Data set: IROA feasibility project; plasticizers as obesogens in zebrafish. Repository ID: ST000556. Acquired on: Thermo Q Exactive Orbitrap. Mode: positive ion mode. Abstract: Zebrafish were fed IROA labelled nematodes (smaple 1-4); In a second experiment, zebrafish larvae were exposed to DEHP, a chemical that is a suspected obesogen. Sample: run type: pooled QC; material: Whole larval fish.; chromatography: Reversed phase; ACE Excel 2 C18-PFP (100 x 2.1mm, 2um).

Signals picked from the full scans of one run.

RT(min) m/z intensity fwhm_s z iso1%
8.47 179.106 1.8e5 2 1 12
8.47 168.068 1.4e5 2 - -
8.48 184.133 6.2e5 2 1 10
8.48 224.126 3.4e5 3 1 10
8.48 279.170 2.5e5 2 1 20
8.48 357.235 1.4e5 2 2 38
8.48 354.193 1.2e6 6 3 59
8.51 127.526 2.7e5 2 - -
8.51 530.788 2.5e5 4 2 66
8.51 89.507 2.1e5 12 - -
8.51 313.071 1.7e5 3 - -
8.51 132.029 1.2e6 2 1 5
8.51 88.039 9.3e5 2 1 3
8.51 160.024 8.1e5 2 1 5
8.51 129.007 7.2e5 2 - -
8.51 197.007 4.0e5 2 2 13
8.51 116.018 2.8e5 2 - -
8.51 74.023 2.8e5 2 - -
8.51 175.013 1.7e5 2 - -
8.51 200.017 1.6e5 2 - -
8.51 141.062 9.7e5 2 1 2
8.51 97.101 5.3e5 2 1 7
8.51 213.018 3.3e5 2 - -
8.51 107.085 2.8e5 2 1 11
8.51 161.117 2.5e5 2 - -
8.51 138.514 2.2e5 2 - -
8.51 150.023 2.2e5 2 2 15
8.51 188.549 2.1e5 1 2 12
8.52 129.554 2.9e5 2 - -
8.52 147.018 1.7e5 2 - -
8.52 152.570 1.5e5 2 2 15
8.52 141.563 1.4e5 3 - -
8.53 181.084 3.6e5 3 1 9
8.53 95.086 2.4e5 2 1 8
8.53 264.180 1.8e5 2 1 18
8.53 278.159 1.8e5 3 1 16
8.53 159.102 1.6e5 2 - -
8.53 140.055 1.5e5 2 - -
8.53 149.552 9.6e5 2 - -
8.53 158.557 9.3e5 2 2 15
8.53 236.149 5.4e5 2 1 13
8.53 115.075 2.2e5 4 - -
8.53 306.190 1.4e5 3 1 15
8.53 170.065 7.2e5 2 2 17
8.53 283.115 5.2e5 2 1 13
8.53 150.053 1.4e5 2 - -
8.55 285.130 1.4e5 2 1 13
8.56 152.070 1.4e5 2 - -
8.57 129.091 1.2e6 2 1 7
8.57 148.553 8.4e5 2 - -
8.57 83.086 8.3e5 2 1 8
8.57 127.539 5.7e5 2 - -
8.57 254.069 4.8e5 2 1 10
8.57 168.565 3.6e5 2 2 14
8.57 137.045 3.3e5 2 - -
8.57 214.582 2.0e5 2 2 21
8.57 140.063 1.8e5 2 - -
8.57 219.061 1.7e5 2 - -
8.57 270.043 1.4e5 2 1 17
8.57 140.068 1.3e6 5 1 5
8.57 111.080 1.2e6 2 1 8
8.57 139.075 9.4e5 2 1 9
8.57 197.078 8.2e5 2 1 8
8.57 145.549 5.5e5 2 - -
8.57 387.133 2.5e5 2 1 19
8.57 134.054 1.5e5 2 - -
8.58 341.158 1.8e5 2 1 19
8.58 221.078 1.7e5 5 - -
8.59 169.086 9.5e5 2 1 10
8.59 191.068 3.2e5 2 1 11
8.59 181.086 3.1e5 2 1 13
8.59 216.123 2.2e5 3 1 11
8.61 251.068 1.5e5 2 1 10
8.61 235.093 1.3e6 3 1 12
8.61 213.112 6.4e5 3 1 12
8.61 313.162 2.0e5 3 1 15
8.61 167.107 1.6e5 5 - -
8.61 295.114 1.4e5 3 1 12
8.62 258.169 3.0e5 3 1 14
8.62 230.138 2.7e5 3 1 14
8.62 170.065 4.8e5 2 2 14
8.62 241.103 1.2e6 2 1 11
8.62 149.552 6.3e5 2 - -
8.62 120.044 5.2e5 3 1 8
8.62 158.557 4.9e5 2 2 15
8.62 143.070 2.9e5 2 1 9
8.62 236.149 1.9e5 2 1 12
8.62 84.960 1.9e5 20 - -
8.62 125.060 1.8e5 2 1 8
8.63 82.537 5.5e5 20 - -
8.63 138.055 5.4e5 3 1 8
8.63 280.154 4.3e5 2 1 16
8.63 132.475 3.5e5 74 - -
8.65 70.013 9.7e5 16 - -
8.66 271.115 4.6e5 2 1 13
8.66 279.170 2.1e5 2 1 21
8.66 215.127 1.6e5 2 - -
8.67 149.045 7.3e5 4 - -
8.67 167.055 4.6e5 3 - -
8.67 190.071 3.7e5 4 - -
